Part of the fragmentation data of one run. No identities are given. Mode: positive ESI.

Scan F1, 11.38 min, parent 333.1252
Large (over 25%): 277.084. Small (up to 5%): 315.185.

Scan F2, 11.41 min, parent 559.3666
Large (over 25%): 503.188	559.366. Medium (5 to 25%): 504.015	541.477. Small (up to 5%): 499.533	542.448	501.075	307.262	477.215	524.429	517.701.

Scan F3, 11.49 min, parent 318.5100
Large (over 25%): 301.264	157.084	169.182	127.147. Medium (5 to 25%): 108.136	99.128	287.329	276.253	251.874	258.299	315.774	153.134	213.115	259.022.

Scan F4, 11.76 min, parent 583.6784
Large (over 25%): 525.251	565.327	523.223	547.257	539.404	566.314	524.075	293.257	455.259	526.109	499.118. Medium (5 to 25%): 337.227	538.704	395.125.

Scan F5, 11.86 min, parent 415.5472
Large (over 25%): 115.045.

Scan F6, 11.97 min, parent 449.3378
Large (over 25%): 431.323	389.252. Medium (5 to 25%): 391.209	432.222	291.172	393.227	141.186	142.106	361.299	290.222	309.244	279.184	293.181	405.362.

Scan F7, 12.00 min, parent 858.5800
Large (over 25%): 773.209	781.647	721.614	798.385	820.540	840.182	800.476	832.589	802.632	841.721	699.912	760.129	661.660. Medium (5 to 25%): 728.647.

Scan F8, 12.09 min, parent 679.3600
Large (over 25%): 662.449	661.375. Medium (5 to 25%): 619.453	621.255	643.271	635.340	620.613	591.339	549.485. Small (up to 5%): 393.234	593.933	433.398	623.483	291.143.

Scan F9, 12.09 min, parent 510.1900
Large (over 25%): 237.080	239.076	238.080. Medium (5 to 25%): 223.053. Small (up to 5%): 454.127	313.097.

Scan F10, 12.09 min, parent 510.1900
Large (over 25%): 461.049. Medium (5 to 25%): 237.055	239.055. Small (up to 5%): 238.058.

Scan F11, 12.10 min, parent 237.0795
Large (over 25%): 219.139	104.032. Medium (5 to 25%): 179.189	177.046	123.034	191.099	137.100	195.251	152.200	220.146	138.120	105.136	209.135	181.063.

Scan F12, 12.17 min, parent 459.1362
Large (over 25%): 237.080. Medium (5 to 25%): 402.228	163.061	221.085	346.166	355.071	281.052. Small (up to 5%): 403.233	149.045	345.162	401.225	299.062	181.072	285.011.

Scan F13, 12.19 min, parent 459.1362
Large (over 25%): 237.040	402.229. Medium (5 to 25%): 403.188	401.104. Small (up to 5%): 441.330	163.098.

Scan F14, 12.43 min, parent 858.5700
Large (over 25%): 781.490	798.150	840.337	773.467	841.208	721.613	784.498	661.607	802.284	814.548	800.698	799.264	774.194	823.502.

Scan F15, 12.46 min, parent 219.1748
Large (over 25%): 163.109	201.050	177.041. Medium (5 to 25%): 159.041	149.169	173.132	202.147	177.965. Small (up to 5%): 135.026	204.138.

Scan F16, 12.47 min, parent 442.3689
Large (over 25%): 424.333	425.216	357.116	382.079. Medium (5 to 25%): 369.327	313.281	384.348	399.373	434.090	385.248	383.085	407.339	433.158	366.897.

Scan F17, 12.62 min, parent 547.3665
Large (over 25%): 530.365	529.370. Medium (5 to 25%): 489.188	487.216	528.769	210.112	511.235	503.142	371.147	473.274	538.524	387.214	417.162	184.075.

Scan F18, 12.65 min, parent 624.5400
Large (over 25%): 467.394	327.193. Medium (5 to 25%): 607.597	273.198	221.152	177.086	133.050	615.704. Small (up to 5%): 606.454	265.219	239.258.

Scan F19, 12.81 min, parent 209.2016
Large (over 25%): 191.149	149.103	167.084. Medium (5 to 25%): 139.154	151.129	177.209	181.071	121.146. Small (up to 5%): 163.182	145.127	123.113	125.058	165.131	109.117.

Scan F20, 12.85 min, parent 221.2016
Large (over 25%): 203.124	204.089	175.145	161.041. Medium (5 to 25%): 163.178	193.162	125.148	179.140	165.127	113.127	137.145	135.127	162.082	111.116.

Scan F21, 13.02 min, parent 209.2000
Large (over 25%): 191.124	149.014	167.144	182.201. Medium (5 to 25%): 139.164	163.201	153.161	181.229	113.069	173.173. Small (up to 5%): 135.131	190.220	123.079	137.162.

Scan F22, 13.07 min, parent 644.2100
Large (over 25%): 595.066. Medium (5 to 25%): 373.114	609.162	627.556	447.148	372.201	371.074	225.068	355.130	445.150	579.234	357.137	626.546	593.572.

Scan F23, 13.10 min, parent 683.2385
Large (over 25%): 627.471	665.473	623.385	598.163	674.432	553.381	625.298	666.506. Medium (5 to 25%): 595.301	664.802	639.131	607.330	425.242	511.383.

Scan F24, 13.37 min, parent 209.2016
Large (over 25%): 191.075	149.123	166.885	182.200. Medium (5 to 25%): 152.199	192.222	139.180	153.172	100.129	181.141	163.185	151.066	123.139	124.152.

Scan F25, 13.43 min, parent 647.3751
Large (over 25%): 184.048	545.383. Medium (5 to 25%): 629.588	630.565	589.241	587.355.

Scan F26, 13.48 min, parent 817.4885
Large (over 25%): 283.028	535.506	557.502. Small (up to 5%): 575.508.

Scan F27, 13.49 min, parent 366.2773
Large (over 25%): 121.002	211.211. Medium (5 to 25%): 229.205	348.078. Small (up to 5%): 89.084.

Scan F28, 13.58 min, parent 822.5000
Large (over 25%): 822.488	586.320	604.316	766.417. Medium (5 to 25%): 368.082	386.088	382.096. Small (up to 5%): 325.099	765.405	588.304	270.102.

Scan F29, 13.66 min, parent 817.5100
Large (over 25%): 282.991	535.530	557.453. Medium (5 to 25%): 800.635	799.321	575.542. Small (up to 5%): 759.502.

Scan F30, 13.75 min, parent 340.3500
Large (over 25%): 340.353	322.353	304.333	323.327. Medium (5 to 25%): 305.320. Small (up to 5%): 241.257	255.293	269.275	213.220.

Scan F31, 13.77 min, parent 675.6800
Large (over 25%): 184.074	338.342	185.078. Medium (5 to 25%): 321.315	186.078	202.007	390.142	233.292	539.666	515.758	291.304. Small (up to 5%): 378.130	131.951	405.784.

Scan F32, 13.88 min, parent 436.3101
Large (over 25%): 376.289	436.311. Medium (5 to 25%): 394.299. Small (up to 5%): 98.975.

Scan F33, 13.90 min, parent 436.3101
Large (over 25%): 376.294	391.291	418.409	419.209	377.278. Medium (5 to 25%): 417.712	350.966	378.148	392.256	360.741	349.317	427.317	378.951. Small (up to 5%): 323.084.

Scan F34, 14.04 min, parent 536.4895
Large (over 25%): 379.262	519.343	239.110. Small (up to 5%): 133.056	273.141.

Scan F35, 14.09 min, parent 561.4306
Large (over 25%): 503.422	543.385	501.143	544.375. Medium (5 to 25%): 542.679	517.089	502.366	526.188	476.246	525.145	499.370	485.373	431.270	473.250.

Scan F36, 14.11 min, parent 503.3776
Large (over 25%): 485.428	345.232	317.219	245.112	273.193	291.181	263.149. Medium (5 to 25%): 105.015	111.100	484.777	139.125	122.971. Small (up to 5%): 486.416	185.214.

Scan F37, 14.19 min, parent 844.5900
Large (over 25%): 788.514	787.206	826.195	626.307	826.803. Medium (5 to 25%): 644.486	778.965	346.156	369.339	365.148	436.510	750.769	812.747	408.167.

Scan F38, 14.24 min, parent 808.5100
Large (over 25%): 808.516. Medium (5 to 25%): 370.175	371.178	589.346	590.348	152.007. Small (up to 5%): 372.180	219.175	241.157	588.343	242.160	220.178	153.011	221.182.

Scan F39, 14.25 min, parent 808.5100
Large (over 25%): 589.423	590.398	370.207	588.409	371.200. Medium (5 to 25%): 372.183	241.150. Small (up to 5%): 242.177.

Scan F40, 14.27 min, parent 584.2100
Large (over 25%): 237.080	239.076	238.081. Medium (5 to 25%): 313.096	311.099.

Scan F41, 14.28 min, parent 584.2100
Large (over 25%): 535.159. Medium (5 to 25%): 237.072	534.466	239.063	238.057	373.074.

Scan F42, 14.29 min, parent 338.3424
Large (over 25%): 321.343	303.317. Medium (5 to 25%): 268.262	240.257	254.296. Small (up to 5%): 226.165	212.225	149.152	198.139	320.346	156.159.

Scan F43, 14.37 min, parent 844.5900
Large (over 25%): 732.531	784.470	759.978	518.138	408.299	785.375	626.392	806.281	627.037	800.693	827.520	768.629	786.492	618.027.

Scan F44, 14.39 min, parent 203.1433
Large (over 25%): 143.183. Medium (5 to 25%): 133.169	147.094	157.068	161.951. Small (up to 5%): 159.145	95.091	84.110.

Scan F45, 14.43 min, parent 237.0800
Large (over 25%): 219.117. Medium (5 to 25%): 179.152	104.034	177.035	220.125	191.195	138.163	195.249	123.145	201.177	209.035	149.192. Small (up to 5%): 127.066	136.936.

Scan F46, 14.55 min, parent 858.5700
Large (over 25%): 858.580	841.029	800.222	773.318. Medium (5 to 25%): 726.181	721.550	799.331	823.215	781.612	785.589	814.899	822.418	369.174	758.395.

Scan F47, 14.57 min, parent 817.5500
Large (over 25%): 219.159	744.254	688.438. Medium (5 to 25%): 800.758	632.342	799.532	179.131	687.343	576.233	203.193	741.871	759.471. Small (up to 5%): 631.646	519.855.

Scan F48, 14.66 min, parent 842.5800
Large (over 25%): 480.278	824.749	533.325	479.192	784.257	757.201	758.100	824.080	803.923	760.969	497.306	430.315	825.703	782.587.

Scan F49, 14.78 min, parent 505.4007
Large (over 25%): 496.893	487.337	488.357	445.224. Medium (5 to 25%): 420.903	447.139	407.358	297.199	469.277	423.403	355.225	461.175	443.213	419.924.

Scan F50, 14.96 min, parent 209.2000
Large (over 25%): 191.070	209.197	148.985	167.065	139.161. Medium (5 to 25%): 152.146	192.144	163.171	124.105	151.176	135.130. Small (up to 5%): 181.187.

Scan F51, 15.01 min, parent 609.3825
Large (over 25%): 591.314	475.247	551.448	548.964	419.339	592.312	553.317	590.399	535.435. Medium (5 to 25%): 564.997	573.668	550.446	363.216	525.210.

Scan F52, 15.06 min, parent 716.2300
Large (over 25%): 355.071	237.080	341.019	429.090. Medium (5 to 25%): 359.029	281.052	223.064	299.062	371.103	285.010	266.999	149.045	225.045. Small (up to 5%): 221.085.

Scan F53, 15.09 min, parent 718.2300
Large (over 25%): 357.069	355.070	237.080	356.071	431.087	343.018. Medium (5 to 25%): 341.019	281.051	239.078	361.027	238.082	359.029	342.019	429.092.

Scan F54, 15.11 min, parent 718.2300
Large (over 25%): 669.026	683.111	431.077. Medium (5 to 25%): 447.072	429.063	446.077	430.082	653.041	373.160	371.159	445.104	357.039. Small (up to 5%): 372.172	355.060.

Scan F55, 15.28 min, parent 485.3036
Large (over 25%): 467.464	425.214	466.809	476.707	427.230	353.296	468.415	355.169	313.245	397.217. Medium (5 to 25%): 429.302	400.012	411.292	181.172.

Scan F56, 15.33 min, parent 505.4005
Large (over 25%): 488.356	497.332	487.483. Medium (5 to 25%): 361.754	421.180	484.684	445.179	446.661	483.043	499.519	447.305	475.225	464.202	335.322.

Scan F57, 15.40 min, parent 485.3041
Large (over 25%): 181.084	123.042	329.175	164.921	353.192	425.183	256.262	137.057	255.124	295.150	195.098	281.131	197.081	274.054.

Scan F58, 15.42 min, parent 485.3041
Large (over 25%): 467.269	425.243	427.135	468.312	476.991	359.307	397.155. Medium (5 to 25%): 411.205	353.269	355.166	313.095	476.010	401.062	449.248.

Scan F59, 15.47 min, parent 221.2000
Large (over 25%): 203.137	161.105. Medium (5 to 25%): 175.173	179.111	204.191	177.160	193.163	151.131	165.093	162.103	123.105	127.985. Small (up to 5%): 135.173	109.087.

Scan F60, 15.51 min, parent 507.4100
Large (over 25%): 488.951	357.148	489.953. Medium (5 to 25%): 173.950	343.017	424.989	240.935	243.017	460.946	371.166	387.139	447.155	271.050	109.100.

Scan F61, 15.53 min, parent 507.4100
Large (over 25%): 489.324	448.311	447.165	498.779	357.192	490.133. Medium (5 to 25%): 419.264	395.164	449.363	335.254	225.098	407.396	471.330	464.563.

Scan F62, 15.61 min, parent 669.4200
Large (over 25%): 555.303	499.239	611.366	556.307. Medium (5 to 25%): 612.373	500.248	443.157	283.265	613.282	289.100	548.293	344.327	616.662	332.236.

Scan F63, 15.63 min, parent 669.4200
Large (over 25%): 611.311	651.457	609.404	613.298. Medium (5 to 25%): 633.524	652.506	479.422	369.288	539.330	637.458	584.164	469.403	595.419	453.266.

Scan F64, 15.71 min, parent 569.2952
Large (over 25%): 457.170. Medium (5 to 25%): 401.107	513.233.

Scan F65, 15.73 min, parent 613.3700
Large (over 25%): 501.247	500.244	557.309. Medium (5 to 25%): 556.307	613.374	445.184	499.241. Small (up to 5%): 444.181.

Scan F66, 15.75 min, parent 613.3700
Large (over 25%): 557.275. Medium (5 to 25%): 556.343	327.259	501.305.

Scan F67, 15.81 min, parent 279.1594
Large (over 25%): 149.024. Medium (5 to 25%): 279.158.

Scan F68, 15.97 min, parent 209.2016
Large (over 25%): 191.116	149.105	182.181	166.980. Medium (5 to 25%): 139.121	152.185	151.180	153.118	181.187	163.151. Small (up to 5%): 177.073	113.114	121.106	168.126.

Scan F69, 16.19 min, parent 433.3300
Large (over 25%): 289.115	275.042	141.085	127.093	85.090. Medium (5 to 25%): 293.100	307.180	148.987	416.307	415.289	320.925	344.962	401.412	373.183.

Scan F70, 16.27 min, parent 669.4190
Large (over 25%): 611.287. Medium (5 to 25%): 651.210	609.411	611.924. Small (up to 5%): 581.572	571.549	593.269	523.475	606.224	625.130	661.535	519.096	652.609	539.392.

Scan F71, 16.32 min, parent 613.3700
Large (over 25%): 501.248	500.244	557.310. Medium (5 to 25%): 445.185	444.182	499.241. Small (up to 5%): 556.307.

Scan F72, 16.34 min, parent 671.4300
Large (over 25%): 612.436	559.426	611.291. Medium (5 to 25%): 613.468	653.499	541.323	431.214	615.527	487.367	654.592	652.700	329.220	597.318	553.460.

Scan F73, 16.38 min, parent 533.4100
Large (over 25%): 346.247	514.391	345.350	347.154	515.342	274.257	273.296	292.256. Medium (5 to 25%): 291.258	275.215	293.230. Small (up to 5%): 123.124.

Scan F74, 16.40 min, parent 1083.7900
Large (over 25%): 553.374	1023.816	1036.062	1024.722	549.020	823.393	1010.011	1002.641	552.096. Medium (5 to 25%): 557.360	933.396	1017.644	989.493	982.645.

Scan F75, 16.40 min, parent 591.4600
Large (over 25%): 573.447	533.531	574.511. Medium (5 to 25%): 532.492	503.376	517.286	235.143	559.345	403.300	531.536	519.395	387.215	123.049	399.257.

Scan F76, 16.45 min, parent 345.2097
Large (over 25%): 111.110	273.167	97.104	105.002	158.997. Medium (5 to 25%): 85.119	83.112	125.135	185.218	89.013	167.158	255.145	169.157	107.012.

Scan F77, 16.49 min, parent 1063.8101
Large (over 25%): 533.195	557.180	532.195	605.515	1023.866. Medium (5 to 25%): 913.461	957.631	733.249	978.527	553.540	725.108	1045.976	892.858	741.375.

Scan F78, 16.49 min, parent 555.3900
Large (over 25%): 314.185	313.182	315.177. Medium (5 to 25%): 555.394	263.199	264.202.

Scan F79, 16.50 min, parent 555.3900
Large (over 25%): 314.193	313.324	315.133.

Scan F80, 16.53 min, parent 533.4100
Large (over 25%): 347.208	515.400	346.256	275.193	293.179	345.245. Medium (5 to 25%): 514.472	274.183	273.164	292.226	291.193	111.105	167.135	125.150.

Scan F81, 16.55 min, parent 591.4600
Large (over 25%): 573.395	533.471	591.459	574.472	532.488. Medium (5 to 25%): 269.213	531.390	401.078	447.230	385.201	309.240	515.465	502.941	582.109.

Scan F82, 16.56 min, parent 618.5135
Large (over 25%): 531.393. Medium (5 to 25%): 601.424	600.579. Small (up to 5%): 541.384	610.022.

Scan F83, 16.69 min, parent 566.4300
Large (over 25%): 120.996	122.991. Medium (5 to 25%): 121.999	102.985	193.017	195.012	104.981	111.117	194.021. Small (up to 5%): 515.154	433.138	208.081	303.790	506.228.

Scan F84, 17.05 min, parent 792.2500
Large (over 25%): 743.200	505.091	757.209. Medium (5 to 25%): 742.217	503.117	504.144	431.079	184.075	521.203	447.192	371.131	355.149	373.103	430.061.

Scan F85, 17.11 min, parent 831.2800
Large (over 25%): 771.558	711.594	772.568. Medium (5 to 25%): 770.609	184.115	813.731	647.601	746.157	773.500	813.033	787.019	768.436	729.798	467.355.

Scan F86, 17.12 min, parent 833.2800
Large (over 25%): 815.620	816.753	773.663	745.552	747.677. Medium (5 to 25%): 746.659	774.958	355.274	772.698	748.412	184.192	356.140	611.428	643.442.

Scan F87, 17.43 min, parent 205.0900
Large (over 25%): 205.087. Medium (5 to 25%): 163.112	159.117	187.113	185.989	189.056	140.157	91.986	101.916	137.089.

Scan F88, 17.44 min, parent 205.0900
Large (over 25%): 149.132	187.173	177.178. Medium (5 to 25%): 163.210	163.968	145.149	109.133	147.083	188.188	162.202	119.090. Small (up to 5%): 135.169.

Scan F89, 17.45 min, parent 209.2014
Large (over 25%): 209.204	191.098	149.020	167.116. Medium (5 to 25%): 152.171	153.096	192.207	151.085. Small (up to 5%): 181.168	163.184	177.129	121.138	138.155.

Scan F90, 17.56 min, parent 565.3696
Large (over 25%): 105.001	102.985	120.996. Medium (5 to 25%): 106.990	138.962	210.983	228.994	97.101. Small (up to 5%): 111.117	379.172.

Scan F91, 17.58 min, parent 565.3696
Large (over 25%): 271.121	379.128	547.324	289.112. Medium (5 to 25%): 291.144	548.401	165.106	273.261	169.208	546.713	397.184	241.175. Small (up to 5%): 120.932.

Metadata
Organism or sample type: Homo sapiens
Mass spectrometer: LTQ Velos ETD
Sample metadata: material: cerebrospinal fluid; clinical group: reference population, no known metabolic disease; method: LC-MS/MS lipidomics, positive mode
Dataset: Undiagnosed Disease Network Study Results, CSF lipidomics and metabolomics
